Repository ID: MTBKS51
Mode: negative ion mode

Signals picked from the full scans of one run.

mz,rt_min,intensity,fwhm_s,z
1047.792,16.61,5.7e1,10,-
596.259,16.61,2.6e1,4,-
1064.790,16.61,2.5e1,4,-
1240.916,16.61,2.4e1,6,-
1150.882,16.61,1.8e1,4,-
263.172,16.61,1.8e1,4,-
1154.828,16.61,8.9e0,5,-
831.648,16.62,3.6e1,5,-
409.292,16.62,2.0e1,4,-
913.753,16.62,1.9e1,5,-
1352.023,16.62,1.8e1,5,-
1227.873,16.62,1.6e1,6,-
1141.861,16.63,2.4e1,4,-
733.494,16.63,1.6e1,5,-
641.447,16.63,2.9e1,7,-
698.504,16.63,2.8e1,4,-
1239.933,16.63,2.6e1,3,-
909.740,16.63,2.6e1,5,-
1210.896,16.63,1.7e1,8,-
686.538,16.64,2.8e1,7,-
905.721,16.64,2.1e1,4,-
1233.811,16.64,1.1e1,4,-
874.690,16.64,1.0e1,3,-
846.628,16.65,5.5e1,8,-
395.268,16.65,3.2e1,7,-
1211.893,16.65,2.7e1,6,-
136.895,16.65,1.5e1,4,-
485.298,16.66,4.5e1,8,-
1108.870,16.66,2.2e1,4,-
926.260,16.66,1.7e1,4,-
1052.758,16.66,1.2e1,8,-
1089.839,16.67,5.1e1,4,-
125.935,16.67,2.8e1,14,-
925.234,16.67,2.4e1,5,-
1253.913,16.67,1.9e1,4,-
657.523,16.67,1.5e1,3,-
831.635,16.68,5.0e1,3,-
807.625,16.68,2.9e1,7,-
713.193,16.68,2.5e1,18,-
114.941,16.68,2.4e1,10,-
1087.838,16.68,1.7e1,7,-
1019.745,16.68,1.4e1,5,-
1146.872,16.68,1.4e1,4,-
160.919,16.68,1.3e1,3,-
967.816,16.68,5.6e1,12,-
1123.880,16.68,3.7e1,5,-
714.495,16.68,2.0e1,4,-
1095.820,16.68,1.4e1,5,-
697.503,16.69,7.1e1,4,-
293.186,16.69,4.2e1,19,-
1197.918,16.69,3.1e1,5,1
1158.877,16.69,2.5e1,10,-
715.501,16.69,1.7e1,4,-
1092.871,16.70,6.3e1,7,-
1143.851,16.70,3.8e1,7,-
847.641,16.70,2.4e1,4,-
1021.753,16.70,2.4e1,3,-
890.712,16.70,2.0e1,3,-
1113.794,16.70,1.7e1,6,-
1147.870,16.71,6.2e1,6,-
740.352,16.71,2.6e1,4,-
1156.876,16.71,2.3e1,5,-
910.730,16.71,2.3e1,3,-
1023.759,16.71,2.2e1,4,-
1182.822,16.71,1.4e1,4,-
985.808,16.72,5.6e1,4,-
655.509,16.72,5.5e1,7,-
1117.864,16.72,3.8e1,7,-
909.750,16.72,3.4e1,9,-
1129.865,16.72,3.2e1,8,-
1225.900,16.72,3.2e1,2,1
1011.823,16.72,2.7e1,4,-
1440.022,16.73,4.3e1,6,-
1161.894,16.73,3.7e1,11,-
1157.861,16.73,3.5e1,3,-
929.688,16.73,2.2e1,4,-
899.659,16.73,1.9e1,6,-
1170.867,16.73,1.2e1,4,-
117.931,16.74,7.1e1,4,-
915.690,16.74,5.3e1,13,-
763.593,16.74,3.6e1,9,-
832.636,16.74,3.3e1,7,-
1226.923,16.74,2.7e1,3,-
1353.025,16.74,2.4e1,6,-
871.664,16.74,2.0e1,5,-
1181.830,16.74,2.4e1,7,-
1184.841,16.74,1.7e1,4,-
263.170,16.74,1.7e1,5,-
1014.795,16.74,1.7e1,7,-
655.501,16.75,5.0e1,4,-
1441.079,16.75,3.2e1,5,-
1065.774,16.75,2.9e1,4,-
943.695,16.75,2.3e1,6,-
1144.851,16.75,2.0e1,4,-
1021.812,16.75,1.5e1,5,-
706.490,16.75,1.3e1,7,-
479.338,16.76,3.9e1,5,-
968.797,16.76,3.6e1,3,-
144.930,16.76,3.0e1,6,-
681.523,16.76,2.8e1,9,-
759.630,16.76,2.4e1,3,-
1169.859,16.76,1.9e1,8,-
996.799,16.76,1.6e1,3,-
992.779,16.76,1.5e1,6,-
925.254,16.77,2.9e1,2,-
1253.915,16.77,2.6e1,4,-
1062.810,16.77,2.4e1,5,-
1093.866,16.78,2.8e1,5,-
934.710,16.78,1.8e1,3,-
1089.852,16.79,5.7e1,9,-
1063.808,16.79,5.0e1,2,-
1118.852,16.79,3.6e1,6,-
1145.855,16.79,3.5e1,15,-
1089.833,16.79,6.8e1,7,1
1440.058,16.79,3.2e1,8,-
1225.929,16.79,2.7e1,5,-
1132.861,16.80,3.2e1,6,-
1013.799,16.80,2.8e1,9,-
123.907,16.80,2.1e1,4,-
713.494,16.81,5.1e1,13,-
480.345,16.81,1.8e1,2,-
222.848,16.81,1.5e1,5,-
1034.783,16.82,5.1e1,6,-
874.679,16.82,3.8e1,5,-
1254.932,16.82,3.1e1,5,-
1354.020,16.82,2.0e1,3,-
715.528,16.82,1.9e1,2,-
1115.826,16.83,2.7e1,6,-
1212.896,16.83,2.4e1,2,-
655.511,16.84,6.6e1,4,-
1104.847,16.84,3.6e1,9,-
807.633,16.84,3.4e1,10,-
917.680,16.84,3.3e1,4,-
481.337,16.84,2.9e1,3,-
953.795,16.85,5.2e1,11,-
763.577,16.85,5.0e1,8,-
831.626,16.85,5.0e1,12,-
1012.814,16.85,3.8e1,4,-
1142.852,16.85,3.8e1,6,-
871.682,16.85,2.8e1,8,-
819.614,16.85,2.3e1,5,-
925.697,16.85,2.2e1,4,-
1154.877,16.85,1.8e1,5,-
808.619,16.85,1.6e1,4,-
1263.916,16.85,1.3e1,4,-
711.513,16.85,6.9e1,5,-
200.861,16.85,5.7e1,9,-
1064.805,16.85,5.0e1,16,-
1093.840,16.85,4.3e1,11,-
1163.885,16.85,4.1e1,10,-
563.451,16.85,3.9e1,7,-
831.642,16.85,3.8e1,8,-
1239.924,16.85,3.6e1,6,-
847.640,16.85,2.8e1,6,-
885.676,16.85,2.8e1,6,-
1078.810,16.85,2.6e1,3,-
1269.929,16.85,2.3e1,7,-
994.801,16.85,2.2e1,8,-
685.525,16.86,7.1e1,5,-
134.897,16.86,3.9e1,14,-
1152.854,16.86,3.5e1,5,-
1129.835,16.86,3.1e1,6,-
954.760,16.86,2.8e1,3,-
1283.964,16.86,2.2e1,4,-
661.436,16.86,2.2e1,3,-
912.716,16.86,2.1e1,4,-
1182.861,16.86,2.1e1,5,-
1020.755,16.86,1.6e1,4,-
1046.820,16.86,1.4e1,5,-
1033.794,16.87,6.4e1,6,-
1149.887,16.87,5.9e1,3,-
1103.864,16.87,5.1e1,10,-
1108.864,16.87,5.0e1,6,-
982.790,16.87,4.6e1,5,-
1011.816,16.87,4.4e1,4,-
929.698,16.87,4.1e1,5,-
1267.924,16.87,2.7e1,7,-
691.564,16.87,1.9e1,3,-
1161.886,16.88,6.0e1,3,-
806.644,16.88,5.3e1,3,-
986.822,16.88,3.9e1,10,-
1132.857,16.88,3.7e1,6,-
1226.912,16.88,3.2e1,4,1
993.795,16.88,2.8e1,3,-
1069.803,16.88,2.3e1,4,-
102.938,16.88,1.7e1,5,-
1074.838,16.88,1.2e1,5,-
1143.862,16.89,4.1e1,3,-
1132.888,16.89,3.8e1,4,-
134.901,16.89,3.3e1,8,-
395.269,16.89,3.3e1,7,-
846.630,16.89,3.2e1,4,-
1138.898,16.89,2.6e1,6,-
1130.828,16.89,2.5e1,5,-
804.578,16.89,2.3e1,5,-
1281.936,16.89,2.3e1,7,-
1197.926,16.90,4.3e1,4,-
1065.809,16.90,3.4e1,5,-
1027.826,16.90,2.2e1,4,-
1085.800,16.90,1.9e1,3,-
523.353,16.90,1.4e1,3,-
1104.864,16.90,4.8e1,5,-
1241.928,16.90,2.7e1,3,-
1152.897,16.90,2.6e1,6,-
699.518,16.91,6.5e1,7,-
999.811,16.91,5.9e1,13,-
585.401,16.91,5.5e1,3,1
817.608,16.91,5.3e1,7,-
1063.821,16.91,4.9e1,4,-
557.375,16.91,4.6e1,7,-
1077.811,16.91,4.6e1,8,-
905.723,16.91,3.5e1,5,-
1102.856,16.91,3.5e1,7,-
693.532,16.91,3.2e1,4,-
293.186,16.91,3.1e1,6,-
1062.819,16.91,2.6e1,3,-
1169.864,16.91,2.4e1,4,-
1282.925,16.91,2.1e1,3,-
479.328,16.92,5.5e1,5,-
875.699,16.92,3.7e1,2,-
557.391,16.92,3.5e1,5,-
713.507,16.92,3.2e1,6,-
1223.867,16.92,2.4e1,5,-
1311.951,16.92,1.6e1,5,-
889.712,16.93,6.6e1,3,-
453.345,16.93,4.9e1,4,-
874.675,16.93,4.6e1,4,-
993.761,16.93,3.4e1,3,-
1440.028,16.93,3.0e1,4,-
931.699,16.93,2.9e1,4,-
1050.800,16.94,3.6e1,3,-
904.682,16.95,5.8e1,6,-
563.460,16.95,2.7e1,4,-
1008.778,16.95,1.7e1,5,-
1141.866,16.96,5.2e1,13,-
1209.886,16.96,3.1e1,11,1
1254.925,16.96,2.2e1,3,-
1164.864,16.96,1.8e1,3,-
466.353,16.96,5.4e1,3,-
578.457,16.96,2.4e1,5,-
599.394,16.97,6.1e1,3,-
1093.861,16.97,4.4e1,5,-
495.337,16.97,2.3e1,5,-
806.643,16.98,4.9e1,5,-
763.588,16.98,4.2e1,3,-
1145.842,16.98,3.3e1,8,-
144.927,16.98,3.1e1,9,-
1177.885,16.98,2.5e1,4,-
1165.906,16.98,2.4e1,4,-
764.383,16.99,3.6e1,4,-
845.440,17.00,6.7e1,3,-
1538.012,17.00,6.5e1,2,-
277.223,17.01,6.8e1,4,-
513.317,17.01,6.6e1,4,-
693.398,17.01,5.9e1,3,-
835.534,17.01,5.8e1,4,-
485.284,17.01,5.5e1,5,-
1183.850,17.01,3.0e1,3,-
1065.790,17.02,3.9e1,5,-
1210.901,17.02,3.1e1,5,-
984.803,17.02,2.8e1,10,-
1298.951,17.02,2.4e1,7,-
1191.903,17.02,2.0e1,3,-
832.625,17.03,5.6e1,5,-
909.749,17.03,5.3e1,12,-
671.525,17.03,5.3e1,5,-
923.719,17.03,5.2e1,5,-
1129.850,17.03,4.3e1,4,-
1211.938,17.03,4.1e1,7,-
1177.855,17.03,3.8e1,4,1
409.281,17.03,3.5e1,6,-
871.688,17.03,3.5e1,3,-
1165.873,17.03,3.4e1,3,-
1052.783,17.03,2.3e1,4,-
1131.855,17.04,7.1e1,13,1
711.518,17.04,7.0e1,6,1
1195.885,17.04,6.7e1,11,-
1101.840,17.04,6.4e1,4,-
829.625,17.04,6.3e1,4,1
1150.864,17.04,5.5e1,13,-
1143.848,17.04,5.4e1,5,1
759.620,17.04,5.4e1,6,-
1198.948,17.04,5.0e1,2,-
1077.804,17.04,4.7e1,5,-
899.685,17.04,4.3e1,6,-
1115.831,17.04,4.1e1,3,-
807.630,17.04,4.0e1,3,-
1338.013,17.04,3.7e1,11,-
693.543,17.04,3.5e1,5,-
1441.036,17.04,3.3e1,4,-
727.537,17.04,2.6e1,8,-
1025.809,17.04,2.5e1,4,-
920.717,17.04,2.3e1,4,-
1055.765,17.04,2.2e1,5,-
1011.818,17.05,7.1e1,9,-
495.354,17.05,6.8e1,4,-
803.589,17.05,6.1e1,6,-
993.779,17.05,6.1e1,10,-
909.732,17.05,5.6e1,11,-
1157.853,17.05,5.2e1,12,-
1239.905,17.05,4.9e1,13,-
1007.779,17.05,4.2e1,4,-
924.735,17.05,4.1e1,4,-
656.517,17.05,4.0e1,6,-
881.732,17.05,3.9e1,6,-
1176.894,17.05,3.8e1,5,-
1267.917,17.05,3.6e1,7,1
963.766,17.05,3.5e1,4,-
1071.826,17.05,3.5e1,5,-
1156.869,17.05,3.4e1,4,-
1167.853,17.05,2.9e1,4,-
1309.954,17.05,2.5e1,3,-
1296.956,17.06,6.7e1,5,-
1225.914,17.06,6.4e1,15,-
943.703,17.06,5.0e1,5,-
1152.896,17.06,3.9e1,5,-
1253.943,17.06,3.9e1,4,-
764.601,17.06,3.9e1,3,-
1352.015,17.06,3.7e1,9,-
1069.811,17.06,3.6e1,4,-
1159.868,17.06,3.6e1,5,-
1164.883,17.06,3.5e1,7,-
823.619,17.06,3.4e1,2,-
1009.797,17.06,3.0e1,3,-
1060.803,17.06,2.6e1,5,-
1279.921,17.06,2.4e1,3,-
1192.876,17.06,2.4e1,3,-
954.676,17.07,6.5e1,3,-
1196.892,17.07,5.5e1,15,-
832.612,17.07,5.2e1,8,-
533.336,17.07,4.6e1,3,-
1254.914,17.07,3.8e1,12,-
885.706,17.07,3.8e1,6,-
1241.919,17.07,3.4e1,6,-
114.938,17.07,3.0e1,8,-
1175.870,17.07,5.3e1,4,-
1116.859,17.07,4.6e1,3,-
875.477,17.07,4.2e1,5,-
977.746,17.07,4.1e1,6,-
999.597,17.07,3.7e1,4,-
937.724,17.07,3.5e1,4,-
293.185,17.07,2.8e1,10,-
992.786,17.07,2.2e1,5,-
1351.998,17.08,4.5e1,7,-
1158.831,17.09,3.8e1,3,-
1191.896,17.09,2.3e1,3,-
1219.835,17.10,3.0e1,4,-
1006.782,17.10,2.5e1,8,-
869.506,17.11,6.2e1,7,1
485.292,17.11,4.3e1,7,1
875.466,17.11,4.0e1,4,-
1146.888,17.11,2.8e1,4,-
721.466,17.11,2.7e1,5,-
925.254,17.11,2.6e1,8,-
869.514,17.12,6.0e1,7,1
1035.780,17.12,6.0e1,4,-
829.463,17.12,4.2e1,8,-
789.538,17.12,3.2e1,4,-
136.897,17.12,2.7e1,8,-
1045.801,17.12,2.4e1,4,-
1080.786,17.12,2.1e1,4,-
1142.879,17.12,5.2e1,8,-
806.637,17.12,5.0e1,5,-
910.539,17.12,4.8e1,7,-
1157.874,17.12,4.7e1,4,-
199.858,17.12,4.3e1,7,-
1179.859,17.12,3.1e1,11,-
713.193,17.12,2.4e1,3,-
201.861,17.12,1.5e1,3,-
1212.945,17.13,3.4e1,5,-
1198.952,17.13,3.1e1,5,-
1441.024,17.13,2.9e1,3,-
1053.785,17.13,2.7e1,4,-
833.656,17.13,2.3e1,3,-
1209.868,17.14,3.9e1,6,-
871.670,17.14,2.7e1,6,-
1178.865,17.14,2.3e1,8,-
799.430,17.14,2.2e1,3,-
627.469,17.15,6.3e1,11,-
1104.840,17.15,4.8e1,10,-
1011.798,17.15,4.7e1,6,-
1176.894,17.15,2.7e1,4,-
1165.886,17.15,2.2e1,5,-
1101.859,17.16,4.9e1,5,-
438.356,17.16,4.3e1,8,-
1235.848,17.16,2.8e1,3,-
1001.771,17.16,2.1e1,5,-
1132.868,17.17,4.3e1,4,-
1239.889,17.17,3.8e1,4,-
1130.860,17.17,3.8e1,7,-
1027.813,17.17,3.0e1,6,-
1078.811,17.17,3.0e1,6,-
924.704,17.18,3.2e1,6,-
1210.909,17.18,3.0e1,3,-
1087.810,17.18,2.8e1,7,-
1081.839,17.18,2.5e1,9,-
565.259,17.18,1.9e1,4,-
1093.864,17.18,6.9e1,4,-
1049.796,17.18,6.6e1,3,-
953.783,17.18,5.7e1,11,-
